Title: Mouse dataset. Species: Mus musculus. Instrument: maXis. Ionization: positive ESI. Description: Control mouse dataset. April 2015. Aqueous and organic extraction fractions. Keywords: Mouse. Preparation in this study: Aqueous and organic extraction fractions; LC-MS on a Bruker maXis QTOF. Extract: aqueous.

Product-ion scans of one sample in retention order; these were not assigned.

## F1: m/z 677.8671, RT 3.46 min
Mass, rel_int
101.0686, 32
129.0635, 31
129.1005, 25
131.0814, 23
147.1107, 46
157.1312, 66
169.0579, 30
171.1136, 36
175.1193, 24
185.1272, 100
186.0872, 27
187.1057, 24
188.1354, 31
204.0791, 24
207.1163, 24
228.1342, 31
237.1266, 32
260.1936, 22
283.1038, 27
295.1382, 38
300.1690, 22
309.1570, 27
313.1542, 39
332.1125, 22
362.1207, 35
366.1593, 23
370.2009, 26
384.1820, 43
439.2322, 24
450.2023, 23
455.2169, 24
467.2234, 22
476.2423, 26
488.3041, 41
513.2297, 26
612.2765, 24

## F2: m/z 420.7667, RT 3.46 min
Mass, rel_int
93.0435, 33
110.0711, 71
115.0851, 31
119.0503, 26
120.0786, 29
129.0998, 99
130.0830, 26
136.0755, 100
141.1029, 45
158.0923, 36
159.0884, 25
169.0965, 37
173.1263, 71
175.1184, 62
176.1238, 27
183.1494, 96
185.1271, 29
199.1827, 34
211.1444, 60
213.0888, 35
215.1348, 28
217.0845, 26
226.1211, 26
229.1318, 26
231.1066, 24
233.1094, 28
237.1210, 80
244.1226, 31
255.1513, 36
265.1305, 26
295.1396, 25
298.2109, 35
342.1527, 24
355.1893, 33
358.2010, 32
375.2353, 28

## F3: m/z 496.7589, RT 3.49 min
Mass, rel_int
110.0716, 53
115.0852, 30
120.0798, 86
129.1003, 90
136.0754, 55
143.1204, 28
155.0889, 30
159.0733, 44
160.0774, 28
162.0146, 27
171.1111, 35
173.1276, 33
175.1175, 64
182.0783, 33
183.1127, 100
197.1289, 38
198.1294, 28
200.1370, 31
201.1349, 27
211.1060, 42
229.0952, 29
230.0782, 74
235.1087, 57
240.0963, 44
252.1071, 30
257.1538, 36
263.1015, 55
274.1166, 30
300.1122, 40
309.1508, 32
326.1355, 44
349.1385, 28
403.1619, 36
415.2169, 35
432.2503, 62
445.2126, 40

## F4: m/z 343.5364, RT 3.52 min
Mass, rel_int
103.0542, 11
112.0867, 14
115.0842, 19
116.0742, 9
120.0796, 100
121.0851, 18
128.1053, 7
129.1009, 11
140.0798, 13
141.1122, 7
157.0972, 22
158.0933, 12
167.0816, 11
172.1080, 31
173.1266, 52
174.1318, 11
175.1161, 18
185.0928, 12
185.1610, 9
197.1003, 23
201.1194, 15
202.0490, 8
207.1103, 7
212.1413, 17
213.1514, 7
216.1341, 8
217.0597, 7
220.1110, 10
227.0566, 7
233.1525, 9
237.1314, 8
254.1613, 8
255.1433, 19
272.1742, 11
296.1703, 9
333.2093, 7

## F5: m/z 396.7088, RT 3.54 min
Mass, rel_int
104.0521, 53
124.0748, 8
127.0858, 10
129.1011, 22
130.0848, 25
141.0615, 6
141.1019, 17
143.1170, 100
144.0472, 6
144.1203, 12
147.1120, 26
155.1166, 6
169.0956, 19
171.1117, 51
181.1314, 8
183.1119, 8
186.1230, 75
187.1240, 10
189.0680, 11
203.1202, 8
214.1172, 21
226.1532, 20
228.1313, 21
240.1326, 10
254.1495, 7
260.1399, 11
278.1522, 40
279.1570, 7
280.1546, 6
285.1549, 67
286.1574, 9
302.1514, 6
356.2270, 9
368.1943, 8
377.2240, 15
384.2227, 10

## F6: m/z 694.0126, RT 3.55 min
Mass, rel_int
129.1015, 25
130.0870, 11
143.1160, 13
159.0750, 11
171.0775, 11
175.0706, 9
175.1160, 9
187.0688, 21
187.1076, 9
189.0876, 19
199.0710, 14
215.1056, 15
215.1391, 11
227.0644, 50
228.0724, 9
240.1249, 11
244.1247, 10
245.0750, 32
246.0824, 11
258.1071, 17
258.1447, 10
271.1093, 10
276.1541, 12
286.0998, 22
288.1192, 27
316.1122, 100
317.1158, 15
341.1432, 10
358.1676, 9
373.1340, 9
373.1729, 16
387.1508, 42
388.1584, 12
446.2226, 9
520.1786, 9
521.2051, 10

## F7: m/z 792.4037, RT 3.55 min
Mass, rel_int
129.1024, 8
147.1081, 13
186.1219, 11
214.1183, 9
226.1165, 7
228.1333, 7
243.1141, 5
278.1535, 17
285.1536, 10
302.1533, 9
327.2039, 7
345.1599, 6
356.2201, 6
371.1660, 7
377.2212, 9
384.2253, 6
385.2268, 6
387.1822, 9
402.1777, 8
416.1943, 24
417.1864, 6
439.2682, 7
470.2451, 5
487.2673, 10
488.2668, 8
492.2668, 6
493.2479, 5
498.2294, 6
498.2592, 7
515.2609, 20
516.2689, 8
547.2491, 6
578.2748, 12
648.8096, 5
790.8539, 6
792.4061, 100

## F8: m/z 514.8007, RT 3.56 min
Mass, rel_int
110.0705, 22
120.0803, 54
129.0998, 25
130.0519, 23
136.0779, 15
143.1189, 29
157.0977, 38
171.1119, 15
173.1265, 20
175.1175, 24
181.1029, 16
185.0914, 44
187.1402, 20
189.0845, 18
197.0982, 22
198.1340, 18
201.1230, 36
215.1344, 14
217.1316, 21
227.1033, 20
245.1263, 14
249.0962, 14
255.1434, 48
272.1727, 39
280.1654, 18
366.2065, 15
417.1902, 16
417.2420, 35
432.7585, 22
441.2646, 47
441.7681, 26
468.2602, 23
472.2330, 16
485.2927, 22
505.8109, 16
514.8017, 100

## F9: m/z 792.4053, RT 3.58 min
Mass, rel_int
110.0704, 13
129.1014, 12
136.0745, 21
143.1139, 11
159.1145, 13
183.1479, 13
189.0667, 12
214.1166, 13
228.1392, 27
232.0955, 10
243.1242, 11
244.0959, 14
254.1143, 12
284.1531, 12
285.1581, 32
286.1765, 13
300.1229, 12
302.1538, 14
303.1617, 14
415.2469, 14
416.1967, 22
442.2485, 12
457.2193, 13
457.2699, 10
487.2733, 19
491.2610, 15
515.2674, 14
523.2870, 11
578.2740, 10
592.3655, 10
714.3324, 10
728.7657, 12
744.4250, 10
775.3817, 11
790.3749, 10
792.4038, 100

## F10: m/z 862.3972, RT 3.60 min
Mass, rel_int
187.1080, 39
245.0910, 14
256.0938, 13
274.1013, 31
290.1155, 17
300.1894, 46
375.1458, 18
377.1473, 14
387.1859, 14
403.2054, 19
414.1624, 21
431.2266, 15
432.1653, 22
463.2041, 16
487.2148, 21
500.2324, 15
504.2611, 20
518.2220, 22
535.2258, 14
545.1935, 37
546.1973, 19
563.2154, 46
564.2159, 17
565.1953, 16
576.2617, 15
600.2919, 46
631.2789, 19
640.2643, 17
648.2932, 30
649.2957, 13
658.2832, 62
659.2871, 24
660.2779, 18
676.2926, 100
677.2952, 45
862.3961, 90

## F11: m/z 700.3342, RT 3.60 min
Mass, rel_int
104.0520, 26
127.0544, 24
129.0995, 24
136.0776, 27
157.0974, 25
159.1134, 76
167.0820, 27
171.0749, 23
175.1207, 30
185.0892, 33
185.1608, 22
187.1038, 51
188.0994, 24
189.0795, 20
199.1078, 21
211.1427, 21
213.0845, 26
215.1327, 38
226.1523, 22
227.1024, 25
245.0797, 26
252.1360, 26
258.1500, 20
259.0873, 21
268.1600, 30
286.1783, 19
316.1576, 21
359.2009, 100
360.2040, 37
362.1607, 21
366.1895, 19
431.1791, 33
452.2163, 24
497.1436, 23
526.2333, 21
630.3250, 20

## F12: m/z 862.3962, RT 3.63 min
Mass, rel_int
187.1039, 21
273.0701, 24
290.1112, 20
300.1916, 24
329.1363, 19
331.1219, 22
334.2055, 17
373.1593, 17
387.1924, 26
388.1907, 19
414.1642, 22
420.1873, 18
432.1674, 17
462.1846, 18
479.1991, 17
487.2065, 23
504.2658, 17
519.1989, 23
540.2443, 17
545.2024, 33
546.1902, 19
557.2451, 18
563.2128, 56
564.2206, 25
576.2520, 17
607.2247, 18
631.2860, 19
648.2992, 26
658.2747, 34
676.2984, 100
677.2980, 17
678.2812, 19
678.3175, 17
735.9134, 17
744.3126, 17
862.4090, 67
